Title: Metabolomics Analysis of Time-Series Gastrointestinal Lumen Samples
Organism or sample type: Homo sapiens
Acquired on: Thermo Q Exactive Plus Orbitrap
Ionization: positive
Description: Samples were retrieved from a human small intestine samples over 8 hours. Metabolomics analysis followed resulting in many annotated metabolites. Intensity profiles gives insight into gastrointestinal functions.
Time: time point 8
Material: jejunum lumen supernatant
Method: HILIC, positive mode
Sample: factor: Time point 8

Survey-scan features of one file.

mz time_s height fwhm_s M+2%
74.0966 2 2.6e6 1 -
61.0399 2 6.7e5 2 -
214.1452 4 4.9e5 1 -
214.0361 4 3.5e5 2 -
123.1002 4 8.1e5 2 -
102.1280 5 1.3e6 1 -
88.1122 5 8.3e5 1 -
101.0792 5 6.1e5 1 -
61.0399 6 5.3e5 1 -
214.0993 7 8.6e5 3 -
214.0323 7 6.4e5 8 -
101.0792 8 6.7e5 9 -
60.0447 9 8.8e5 5 -
88.1122 9 8.4e5 3 -
114.0915 9 4.3e5 15 -
88.1122 10 9.4e5 3 -
214.1458 12 5.6e5 2 -
124.0871 12 2.6e5 11 -
77.0386 13 1.7e6 6 -
60.0447 13 8.9e5 2 -
88.1122 14 8.2e5 2 -
196.1658 14 2.6e5 3 -
214.1477 14 6.5e5 6 -
214.0296 15 5.4e5 2 -
123.1002 15 7.8e5 1 -
101.0792 15 6.0e5 3 -
88.1122 16 8.4e5 3 -
74.0965 16 2.7e6 1 -
102.1279 17 1.4e6 20 -
60.0447 18 9.0e5 2 -
88.1122 18 8.2e5 1 -
123.1004 18 6.4e5 1 -
61.0399 18 6.2e5 14 -
214.1508 18 2.8e5 1 -
77.0387 18 1.7e6 2 -
88.1122 18 8.9e5 1 -
214.0333 18 5.8e5 1 -
214.1446 18 3.9e5 2 -
92.0371 19 3.8e5 2 -
60.0447 20 9.6e5 3 -
77.0386 21 1.8e6 1 -
135.1018 21 8.0e5 24 -
88.1122 21 8.7e5 4 -
214.0349 21 5.3e5 2 -
101.0792 22 6.2e5 2 -
77.0387 22 1.7e6 4 -
74.0965 23 2.4e6 1 -
88.1122 23 9.2e5 3 -
214.1437 24 2.9e5 2 -
214.0339 24 6.2e5 2 -
60.0447 24 8.3e5 7 -
101.0792 25 6.3e5 3 -
92.0370 25 4.5e5 1 -
74.0965 25 2.6e6 7 -
214.0312 26 6.2e5 5 -
214.1021 26 1.0e6 20 -
123.1003 26 7.5e5 2 -
77.0387 26 1.9e6 4 -
88.1122 26 8.9e5 2 -
214.1475 27 6.2e5 11 -
135.1018 27 7.7e5 2 -
88.1122 28 8.3e5 2 -
135.1018 29 7.5e5 2 -
60.0447 29 8.4e5 1 -
101.0793 30 6.0e5 1 -
60.0447 31 9.0e5 3 -
74.0965 31 2.4e6 2 -
214.0299 31 4.7e5 6 -
102.1280 32 1.4e6 1 -
88.1122 32 8.4e5 1 -
92.0370 32 3.7e5 2 -
214.0325 32 6.1e5 13 -
214.1499 32 5.1e5 1 -
74.0965 33 2.4e6 1 -
101.0792 33 5.9e5 1 -
61.0399 34 5.5e5 2 -
74.0965 34 2.5e6 3 -
101.0792 35 6.5e5 3 -
60.0447 35 8.7e5 2 -
74.0965 36 2.4e6 3 -
88.1122 36 9.3e5 5 -
61.0399 36 5.9e5 3 -
214.1459 36 5.7e5 6 -
123.1003 36 7.4e5 1 -
102.1279 36 1.5e6 15 -
123.0999 36 9.0e5 5 -
101.0792 37 6.1e5 2 -
214.1494 37 5.5e5 4 -
114.0916 37 4.3e5 18 -
60.0447 38 8.6e5 1 -
77.0386 38 1.7e6 1 -
60.0447 39 8.9e5 3 -
88.1122 39 8.5e5 1 -
88.1122 39 9.3e5 4 -
74.0965 39 2.6e6 3 -
101.0792 39 7.0e5 3 -
77.0387 40 1.5e6 2 -
74.0966 42 2.4e6 2 -
214.1493 42 5.2e5 2 -
60.0447 42 8.3e5 3 -
214.0356 42 4.4e5 2 -
74.0965 42 2.5e6 1 -
214.0302 43 5.3e5 3 -
77.0387 43 1.9e6 2 -
88.1122 44 8.5e5 2 -
61.0399 45 6.0e5 8 -
163.1332 46 1.1e6 12 -
214.1463 46 6.2e5 9 -
60.0447 46 8.7e5 3 -
88.1122 46 8.7e5 2 -
61.0399 46 5.8e5 3 -
123.1004 47 7.4e5 2 -
101.0797 47 5.5e5 2 -
74.0966 48 2.5e6 2 -
214.0318 48 5.8e5 8 -
77.0387 49 1.6e6 1 -
88.1122 49 8.2e5 2 -
60.0447 49 8.1e5 2 -
61.0399 49 5.4e5 2 -
214.0357 49 3.5e5 1 -
92.0371 50 4.9e5 1 -
77.0387 50 1.7e6 5 -
214.1503 50 4.4e5 1 -
88.1122 50 9.0e5 2 -
123.1000 51 8.5e5 4 -
214.0705 52 2.6e5 6 -
61.0399 52 6.1e5 11 -
124.0872 52 4.2e5 47 -
491.2929 52 6.9e5 2 -
101.0793 52 6.3e5 4 -
536.3510 52 3.2e5 2 -
102.1279 54 1.3e6 11 -
101.0792 54 6.6e5 3 -
123.1003 54 7.1e5 2 -
74.0965 55 2.4e6 6 -
214.1447 55 5.1e5 1 -
77.0387 56 1.8e6 15 -
684.2039 56 4.5e5 2 45
196.1659 56 2.8e5 2 -
647.4602 57 1.5e6 2 11
610.1854 57 9.3e5 2 39
214.0336 57 6.0e5 5 -
73.7153 57 3.7e5 2 -
685.4369 57 3.2e5 2 -
78.7217 57 2.8e5 2 -
694.4974 57 2.7e5 2 -
371.3163 58 6.1e5 2 -
416.3743 58 3.4e5 2 -
419.3164 58 3.4e5 3 -
425.3632 58 3.0e5 2 -
388.3429 58 2.9e5 2 -
391.2850 58 7.2e5 2 -
436.3429 58 3.3e5 2 -
356.2803 58 3.2e5 2 -
329.1600 58 2.8e5 2 -
74.0965 59 2.2e6 2 -
448.2913 59 1.7e6 2 -
279.1597 59 1.7e6 2 -
283.2639 59 3.2e5 2 -
149.0236 60 1.1e6 2 -
269.2481 60 1.0e6 2 -
324.2176 60 7.6e5 2 -
241.2166 60 5.5e5 2 -
283.0253 60 5.4e5 2 -
255.2324 60 5.1e5 2 -
286.2746 60 4.7e5 2 -
306.1014 60 3.5e5 2 -
519.3720 60 3.5e5 2 -
314.3059 60 3.1e5 2 -
474.3136 60 3.0e5 2 -
328.0833 60 3.0e5 2 -
305.2481 60 2.7e5 2 -
272.2589 60 2.7e5 2 -
336.2754 60 2.6e5 2 -
74.0965 60 2.2e6 5 -
219.1958 60 1.1e6 2 -
236.2225 60 8.5e5 2 -
227.2009 60 6.3e5 2 -
351.1591 60 5.3e5 2 -
273.1704 60 5.0e5 2 -
290.1968 60 4.7e5 2 -
293.2481 60 4.4e5 2 -
163.0756 60 3.7e5 2 -
308.2590 60 3.6e5 2 -
318.2281 60 3.3e5 2 -
342.2648 60 2.6e5 2 -
304.1761 61 2.2e6 2 -
267.1726 61 1.7e6 2 -
291.2324 61 8.1e5 3 -
113.0599 61 7.7e5 2 -
352.2854 61 4.6e5 2 -
336.2903 61 4.5e5 2 -
320.2076 61 4.1e5 2 -
98.9844 61 3.5e5 2 -
215.1278 61 3.4e5 2 -
149.0601 61 3.1e5 2 -
312.2305 61 3.0e5 2 -
255.1960 61 2.8e5 2 -
332.2073 61 2.7e5 2 -
213.1854 61 2.6e5 2 -
